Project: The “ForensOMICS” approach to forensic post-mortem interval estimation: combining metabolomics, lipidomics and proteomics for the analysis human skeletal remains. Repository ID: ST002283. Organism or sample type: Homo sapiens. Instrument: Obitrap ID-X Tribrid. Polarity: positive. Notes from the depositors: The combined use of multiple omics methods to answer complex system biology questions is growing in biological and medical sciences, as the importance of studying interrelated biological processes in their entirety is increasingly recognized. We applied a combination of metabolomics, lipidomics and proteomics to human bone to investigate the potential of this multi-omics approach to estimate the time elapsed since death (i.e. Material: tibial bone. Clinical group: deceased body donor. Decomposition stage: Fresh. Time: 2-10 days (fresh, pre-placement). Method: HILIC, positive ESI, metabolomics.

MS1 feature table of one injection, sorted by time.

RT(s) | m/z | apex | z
178 | 861.667 | 8.8e4 | -
178 | 344.192 | 7.9e4 | -
178 | 705.010 | 7.8e4 | -
178 | 305.156 | 7.6e4 | -
178 | 902.124 | 7.4e4 | -
178 | 784.487 | 7.4e4 | -
178 | 187.107 | 7.2e4 | -
178 | 393.209 | 7.0e4 | -
178 | 844.082 | 6.9e4 | -
178 | 833.638 | 6.8e4 | -
178 | 452.394 | 6.4e4 | -
178 | 800.557 | 6.4e4 | -
178 | 437.235 | 6.3e4 | -
178 | 348.152 | 6.2e4 | -
178 | 274.273 | 5.9e4 | -
178 | 292.126 | 5.8e4 | -
178 | 307.137 | 5.8e4 | -
178 | 524.707 | 5.7e4 | -
178 | 227.186 | 5.5e4 | -
178 | 344.242 | 5.4e4 | -
178 | 865.594 | 5.4e4 | -
178 | 161.092 | 5.4e4 | -
178 | 401.214 | 5.2e4 | -
178 | 793.061 | 5.0e4 | -
179 | 640.402 | 3.2e5 | 3
179 | 183.076 | 1.9e5 | -
179 | 973.600 | 7.0e4 | 2
179 | 371.240 | 6.4e4 | -
179 | 322.137 | 5.8e4 | -
179 | 326.170 | 5.5e4 | -
179 | 205.055 | 5.3e4 | -
179 | 399.187 | 6.2e4 | -
179 | 510.318 | 5.3e4 | -
180 | 669.754 | 1.3e5 | -
180 | 462.290 | 8.4e4 | -
180 | 421.169 | 6.8e4 | -
180 | 149.096 | 5.7e4 | -
180 | 209.128 | 5.5e4 | -
180 | 264.131 | 9.3e4 | -
180 | 402.234 | 8.7e4 | -
180 | 472.275 | 8.4e4 | -
180 | 343.137 | 7.2e4 | -
180 | 134.071 | 5.4e4 | -
181 | 225.123 | 3.2e5 | -
181 | 242.149 | 2.8e5 | -
181 | 197.128 | 2.4e5 | -
181 | 214.118 | 1.5e5 | -
181 | 418.264 | 1.5e5 | -
181 | 483.291 | 1.1e5 | -
181 | 505.273 | 7.0e4 | -
181 | 670.422 | 6.7e4 | -
181 | 506.316 | 6.0e4 | -
181 | 166.097 | 5.8e4 | -
181 | 251.099 | 5.3e4 | -
181 | 143.081 | 5.3e4 | -
182 | 146.094 | 5.0e4 | -
183 | 304.128 | 8.1e4 | -
183 | 266.110 | 5.0e4 | -
183 | 156.113 | 2.7e5 | -
183 | 170.092 | 2.4e5 | -
183 | 703.573 | 2.1e5 | 1
183 | 131.117 | 1.7e5 | -
183 | 116.070 | 1.7e5 | -
183 | 374.238 | 1.4e5 | -
183 | 379.194 | 1.4e5 | -
183 | 357.211 | 1.3e5 | -
183 | 670.088 | 1.3e5 | -
183 | 291.140 | 1.2e5 | -
183 | 699.104 | 1.1e5 | -
183 | 323.131 | 1.0e5 | -
183 | 684.428 | 9.6e4 | -
183 | 406.205 | 8.9e4 | -
183 | 243.169 | 8.5e4 | -
183 | 996.115 | 8.1e4 | -
183 | 330.211 | 6.6e4 | -
183 | 866.095 | 6.1e4 | -
183 | 554.392 | 5.7e4 | -
183 | 337.186 | 5.5e4 | -
183 | 921.688 | 5.3e4 | -
183 | 540.445 | 5.0e4 | -
184 | 301.150 | 6.1e4 | -
184 | 268.263 | 5.0e4 | -
184 | 420.221 | 1.7e5 | -
184 | 264.095 | 5.0e4 | -
185 | 313.185 | 2.5e5 | -
185 | 217.154 | 2.2e5 | -
185 | 296.123 | 9.7e4 | -
185 | 201.123 | 9.1e4 | -
185 | 170.128 | 8.4e4 | -
185 | 253.115 | 7.6e4 | -
185 | 242.113 | 6.6e4 | -
185 | 684.763 | 5.9e4 | -
185 | 534.386 | 5.7e4 | -
185 | 413.239 | 5.4e4 | -
185 | 280.126 | 5.3e4 | -
186 | 355.197 | 1.8e5 | -
186 | 398.239 | 1.3e5 | -
186 | 394.205 | 1.2e5 | -
186 | 372.224 | 1.2e5 | -
186 | 383.240 | 7.5e4 | -
